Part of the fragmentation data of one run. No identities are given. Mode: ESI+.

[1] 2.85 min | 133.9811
133.9810 100
115.9664 42

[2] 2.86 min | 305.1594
305.1572 100
224.8650 14
249.9014 12
145.0110 11
276.9176 11
253.1495 10
222.8830 10
257.0714 9
258.9305 9
242.9011 9
276.0934 8
250.9239 7
295.9238 7
233.2077 7
233.0683 6
268.1294 5
286.9307 5
290.9020 4
244.8501 3

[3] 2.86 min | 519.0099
507.5031 100
498.4876 79
498.9964 46
382.7744 29
464.4600 28
485.0315 26
256.9070 25
500.7919 25
426.7867 25
147.0460 24
389.8552 23
507.5632 22
510.4955 21
379.8060 21
395.4829 21
441.4952 19
259.9382 19
506.7943 18
290.9332 18
453.9492 18
507.9895 17
449.3172 17
472.7857 17
489.4670 17
502.8780 17
388.7434 17
424.8415 16
438.7979 16
429.4807 16
434.3276 16
249.9059 15
496.7975 14
321.9353 10
509.5451 6
469.5055 6

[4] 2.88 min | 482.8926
464.8761 100
368.8847 86
428.8505 73
446.8674 71
314.8584 56
465.8794 53
426.8199 50
392.8281 48
375.8255 41
482.8886 41
342.8315 39
466.8719 34
386.8998 33
292.9019 33
429.8510 33
296.8503 32
333.8627 31
356.8131 31
289.8549 30
448.8503 29
315.8630 29
401.7512 29
332.8660 28
315.8156 27
280.9289 26
247.8752 26
310.9024 26
462.8155 26
430.8608 25
459.3425 24
248.9382 24
412.8583 24
410.8478 22
396.8567 21
357.8157 20
310.8806 20

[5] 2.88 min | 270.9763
234.9525 100
252.9625 49
199.9296 31
249.9475 18
217.9311 18
243.9496 18
216.9375 16
109.1041 16
253.9607 15
254.9560 14
197.0042 13
249.0437 12
250.1634 12
235.0099 12
230.9324 11
198.9324 7
235.9502 7
249.8150 7
230.9848 6
254.8011 4

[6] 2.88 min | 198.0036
174.9828 100
171.9673 49
184.9633 45
153.0996 38
194.9449 37
102.9705 28
188.9660 24
175.9786 20

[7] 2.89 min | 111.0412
88.0252 100
97.0287 82
91.0288 76
100.0343 72
106.0359 42
111.0434 42
96.0088 40
105.0161 31

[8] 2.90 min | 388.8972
370.8794 100
256.8741 77
321.8753 69
313.8329 64
222.9199 53
305.1151 48
368.8846 46
350.8697 44
354.8962 42
367.3514 42
282.8552 41
314.8610 40
372.8860 40
316.8542 40
247.8821 38
376.3954 37
284.8728 34
353.1011 33
334.8581 32
288.9285 31
366.8670 29
353.8708 29
336.8799 26
292.9031 24
326.9250 22
352.8694 21
368.8470 21
369.8908 20
328.8787 17
328.9242 16
371.3939 15
386.9328 15
287.1424 12
369.7874 11
133.0080 8
367.7971 8

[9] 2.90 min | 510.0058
507.4980 100
498.4987 47
508.0078 44
376.1529 33
507.8130 28
379.9277 27
480.9856 27
350.8712 24
490.7947 22
266.9552 21
471.1486 21
289.9059 19
414.8580 19
386.4676 18
347.3853 18
451.9486 18
444.9772 18
337.9428 17
433.9134 17
357.8532 17
446.8584 17
464.9003 17
424.4706 17
499.4939 16
458.3418 16
356.8681 15
509.9996 14
321.9234 14
274.9359 13
472.7938 11
347.8949 9
276.9189 9
348.1545 9
433.9435 9
438.8593 8
507.2205 5

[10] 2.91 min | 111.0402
97.0295 100
88.0237 96
79.0203 37
100.0346 29
96.0099 14
91.0299 8
99.0137 8
87.0041 6
111.0375 5
97.0634 2
82.0963 2
97.1254 2
97.0010 1
91.9689 1
91.9963 1

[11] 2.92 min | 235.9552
209.0366 100
155.0325 78
234.1461 76
205.0408 72
223.1285 66
216.9418 65
210.9940 62
199.9524 61
198.9386 54
204.9496 53
181.0376 51
184.9431 49
171.0301 48
207.0685 46
214.9287 45
227.0854 42
200.9435 36
191.0309 25
207.0378 24
199.2419 12

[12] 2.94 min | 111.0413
97.0272 100
88.0241 86
89.0237 64
100.0346 61
106.0348 38
79.0146 7

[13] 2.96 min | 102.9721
84.9602 100
102.9717 26
88.0247 25
97.0277 6

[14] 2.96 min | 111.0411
97.0271 100
88.0280 92
99.0112 35
87.0036 32
79.0188 28
90.0123 24

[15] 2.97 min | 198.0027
198.0027 100
174.9725 21
175.9599 21
192.9916 20
176.0128 17
138.9649 16
176.9892 14
181.9704 12
175.1203 5
187.8891 3
184.9623 2

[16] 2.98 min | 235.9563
216.9436 100
200.9479 70
193.9542 65
191.9425 61
207.0547 44
219.0267 42
219.0471 42
189.0401 41
209.0761 41
164.9273 39
212.9802 35
173.0473 34
232.8327 33
208.0537 30
161.1184 29
209.0298 28
210.0732 24
198.9317 23
163.0328 20
217.9350 20
188.9301 19
217.0368 14
201.9589 9

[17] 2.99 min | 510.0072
507.5034 100
228.9152 48
438.7871 41
284.8569 39
508.0103 38
363.8013 32
404.4779 32
399.8673 30
417.8302 29
391.9208 28
498.4905 28
329.8774 25
484.8705 25
473.8128 25
337.9347 24
395.4826 24
421.3538 23
507.8211 23
410.8298 23
431.9151 23
412.9393 22
446.8595 18
464.8790 18
454.8134 18
369.3800 17
452.7870 16
474.8058 16
451.8546 14
366.7743 14
196.1503 12
290.8938 11
229.9278 10
487.7938 7
506.8246 7
334.7876 6

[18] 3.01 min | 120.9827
84.9606 100
102.9702 40
120.9808 34
109.0407 5
97.0270 5
99.0248 4
103.9761 4
97.9936 3

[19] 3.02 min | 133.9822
133.9795 100
124.9757 60

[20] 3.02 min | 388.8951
388.8933 100
370.8793 67
334.8572 52
316.8546 34
306.9010 34
352.8681 29
248.8613 28
318.8691 25
387.2594 24
336.8752 23
298.8392 22
368.8793 22
350.8589 22
238.8759 21
344.8763 20
330.8819 20
335.8561 19
257.8543 18
340.8904 17
386.8872 16
372.8791 15
300.9078 15
354.8775 15
276.8903 14
292.9080 14
324.8674 12
235.8973 12
339.8846 12
253.8716 11
234.9215 11
369.1617 10
387.0113 10
299.8400 9
379.0763 9
371.8821 8
274.8994 7

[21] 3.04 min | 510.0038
507.5026 100
498.4899 67
398.8543 39
507.8136 38
300.9103 37
489.3206 37
186.9977 36
482.4795 35
466.8320 34
460.1270 34
484.8051 34
368.8761 30
150.9722 28
395.4741 27
435.7906 27
507.9884 27
364.3018 26
390.9995 25
342.9213 25
433.9506 25
498.9997 25
332.8466 24
401.7953 23
447.8674 22
492.8366 22
368.8988 20
474.8246 20
382.8153 19
476.8023 19
477.1973 19
491.8363 18
490.8178 17
363.8051 15
441.2768 13
437.8539 7
256.9642 7

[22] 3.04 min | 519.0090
507.4928 100
498.4862 93
309.3289 61
498.9980 52
509.9849 50
451.4788 41
364.3903 39
247.9542 38
353.0261 37
508.4972 37
422.0916 36
460.5025 35
428.8425 31
513.3267 30
268.9199 28
371.0186 28
510.5030 28
486.4753 28
493.2371 26
508.0074 26
499.9210 26
398.8172 24
474.8226 21
507.8037 17
371.9743 16
285.8913 15
516.5222 15
413.9400 13
432.4082 9
509.4496 7
502.3932 7

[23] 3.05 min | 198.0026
198.0000 100
174.9834 62
175.9532 30
174.9611 27
180.9969 25
194.9081 22
156.9644 20
175.9994 10
158.9760 4
181.0271 3

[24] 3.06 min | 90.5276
79.0191 100
90.5288 50
76.5153 22
88.0224 4

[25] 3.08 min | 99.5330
88.0238 100
97.0298 80
79.0226 33
91.0286 21
97.9344 17
89.9076 3

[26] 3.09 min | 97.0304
79.0006 100

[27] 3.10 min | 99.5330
88.0254 100
96.0119 49
97.0303 43
82.0165 20
79.0176 19

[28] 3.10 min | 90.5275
88.0265 100
79.0153 87
87.9882 63
88.2726 22
87.7756 20

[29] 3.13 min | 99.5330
88.0245 100
97.0075 27
79.0177 17

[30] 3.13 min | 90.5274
88.0229 100
88.5238 71
81.5154 46
79.0177 38

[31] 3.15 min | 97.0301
78.9681 100
79.0036 65

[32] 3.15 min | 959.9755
959.9698 100
822.9150 18
692.4489 13
921.9852 11
762.7022 11
921.6489 10
720.0012 10
850.5938 9
858.1301 9
907.9399 8
419.8321 8
733.6445 7
809.6230 6
943.9555 5
810.6196 4
179.8254 2

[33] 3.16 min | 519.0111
507.4979 100
498.5066 69
451.4926 48
356.8152 26
440.4958 20
507.7874 20
342.1193 20
461.2980 18
389.8527 16
498.9904 16
490.7979 15
397.8289 15
483.8567 15
517.0066 14
301.9019 13
519.0091 13
258.9616 13
409.7873 12
370.9680 12
271.0229 12
507.9870 12
249.9084 12
247.1174 11
489.4822 11
390.8903 11
517.0939 11
239.1477 10
435.4824 10
378.8605 10
508.4997 9
395.4881 5
483.9794 4
436.0131 3
329.1895 3

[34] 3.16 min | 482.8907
446.8674 100
428.8504 87
464.8666 66
450.8263 63
310.9148 61
482.8918 48
410.8359 41
314.8564 41
466.8953 40
448.8593 36
369.3900 34
368.8810 33
429.8457 33
292.8955 33
453.5291 32
312.8368 32
405.8646 31
288.8555 31
393.8742 30
416.3660 27
303.8428 26
430.8368 25
225.0201 24
233.8972 24
332.8518 24
368.9021 24
376.8075 23
290.9059 23
386.9205 23
447.8638 22
478.5027 21
410.6992 21
462.8032 20
350.8904 17
296.8354 17
324.8570 16

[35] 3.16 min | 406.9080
350.8707 100
369.8852 56
386.8794 52
388.9037 52
368.8815 51
370.8666 44
316.8474 40
290.9024 34
320.8944 33
404.8453 32
314.8622 31
317.3561 31
359.8767 31
214.9235 31
308.8682 30
406.9078 30
372.9001 29
372.8495 29
360.8960 29
285.8235 28
294.9060 28
370.8256 28
292.8236 27
300.9010 27
241.9384 27
402.3941 26
314.8181 26
319.8971 26
361.8828 26
361.3733 24
264.8697 23
232.9466 23
405.3100 23
389.8858 22
387.8614 21
390.0584 20

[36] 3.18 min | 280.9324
202.9501 100
230.9301 82
263.8996 71
204.9630 69
203.9583 59
194.9409 55
235.8895 54
165.1117 53
194.9109 52
269.9324 51
240.9313 50
212.9557 50
220.9153 46
270.9124 45
232.9274 44
261.9582 44
251.9301 43
193.9462 41
191.9400 40
224.8900 37
201.9070 36
243.9262 31
279.1543 31
234.9132 29
279.0905 26

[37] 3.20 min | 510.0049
507.4958 100
498.4966 59
480.8098 42
454.7931 34
506.8246 30
341.4056 30
386.4776 29
458.2046 29
461.7894 27
434.9819 27
246.9587 25
421.8597 25
275.8531 24
507.9796 20
231.9089 20
430.8641 20
499.3521 20
442.4783 19
457.1091 19
498.6090 19
508.4873 19
498.9953 19
340.0047 18
361.9397 17
489.5094 17
380.8203 16
413.9081 15
247.9323 15
470.7978 14
488.8093 14
384.8777 14
432.8172 14
453.9547 14
266.9479 13
473.8313 13
499.0817 13

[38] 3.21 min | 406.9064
388.8945 100
368.8782 70
359.8785 49
233.9304 38
241.9318 37
350.8822 34
319.9169 33
232.9352 32
370.8691 29
315.8751 29
357.8745 28
366.8791 27
367.8709 27
303.8882 27
320.8857 27
243.8432 26
385.8594 26
322.8786 25
334.8556 25
321.8647 23
292.8654 22
339.3925 22
359.2290 22
390.8404 21
340.9862 21
200.9203 20
292.9036 20
345.8860 18
311.8831 18
371.8504 18
307.8636 17
358.3630 17
263.8864 16
350.8176 16
355.8670 15
299.9317 14

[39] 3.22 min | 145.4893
122.0185 100
133.9809 87
142.9861 65
115.9671 47
99.0078 40
102.9568 37
91.0523 34
97.9946 31
134.8408 12
126.9881 8

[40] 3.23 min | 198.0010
198.0025 100
174.9851 59
156.9598 28
167.9644 26
185.9533 22
152.0361 13
182.8113 8

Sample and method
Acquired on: maXis
Sample: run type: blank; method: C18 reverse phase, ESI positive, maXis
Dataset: Shiseido skin samples
MassIVE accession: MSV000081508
